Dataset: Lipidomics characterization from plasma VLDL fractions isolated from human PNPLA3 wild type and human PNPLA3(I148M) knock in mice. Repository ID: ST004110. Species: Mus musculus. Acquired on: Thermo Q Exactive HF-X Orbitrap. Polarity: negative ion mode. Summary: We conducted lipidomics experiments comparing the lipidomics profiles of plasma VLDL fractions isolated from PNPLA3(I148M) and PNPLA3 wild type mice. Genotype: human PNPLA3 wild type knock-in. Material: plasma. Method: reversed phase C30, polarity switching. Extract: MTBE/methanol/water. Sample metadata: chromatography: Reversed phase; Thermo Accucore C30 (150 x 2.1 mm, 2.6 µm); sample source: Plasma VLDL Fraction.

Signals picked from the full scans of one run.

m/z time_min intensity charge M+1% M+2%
249.0491 0.27 3.7e5 - - -
212.9106 0.30 2.4e6 - - -
231.9316 0.30 1.9e6 - - -
225.8972 0.30 3.6e5 - - -
249.0457 0.38 5.3e5 - - -
231.9316 0.44 1.6e6 - - -
215.8682 0.44 5.4e5 - - -
225.8970 0.44 4.0e5 - - -
231.9316 0.52 4.1e6 - - -
215.8683 0.52 1.2e6 - - -
205.8393 0.52 1.1e6 - - -
207.8365 0.52 1.0e6 - - -
225.8972 0.52 8.6e5 - - -
390.8708 0.52 8.1e5 - - -
217.8653 0.52 7.7e5 - - -
257.9393 0.52 4.9e5 - - -
209.8335 0.52 4.3e5 - - -
426.9682 0.53 1.3e6 - - -
231.9316 0.73 7.7e6 - - -
215.8683 0.73 2.4e6 - - -
225.8972 0.73 1.8e6 - - -
257.9393 0.73 1.1e6 - - -
348.8592 0.73 7.9e5 - - -
207.9309 0.73 6.7e5 - - -
233.9306 0.73 6.7e5 - - -
362.8759 0.73 5.0e5 - - -
426.9682 0.73 4.5e5 - - -
242.9436 0.73 4.3e5 - - -
248.8984 0.73 4.1e5 - - -
210.8838 0.73 4.0e5 - - -
312.9111 0.75 5.0e5 - - -
356.9011 0.84 1.2e6 - - -
358.8992 0.84 5.4e5 - - -
346.8722 0.90 7.5e6 1 2 76
350.8675 0.90 1.1e6 - - -
232.9312 0.90 6.4e5 - - -
352.8541 0.90 6.2e5 - - -
285.8533 0.90 5.0e5 - - -
315.0925 0.90 4.6e5 - - -
357.8355 0.90 4.3e5 - - -
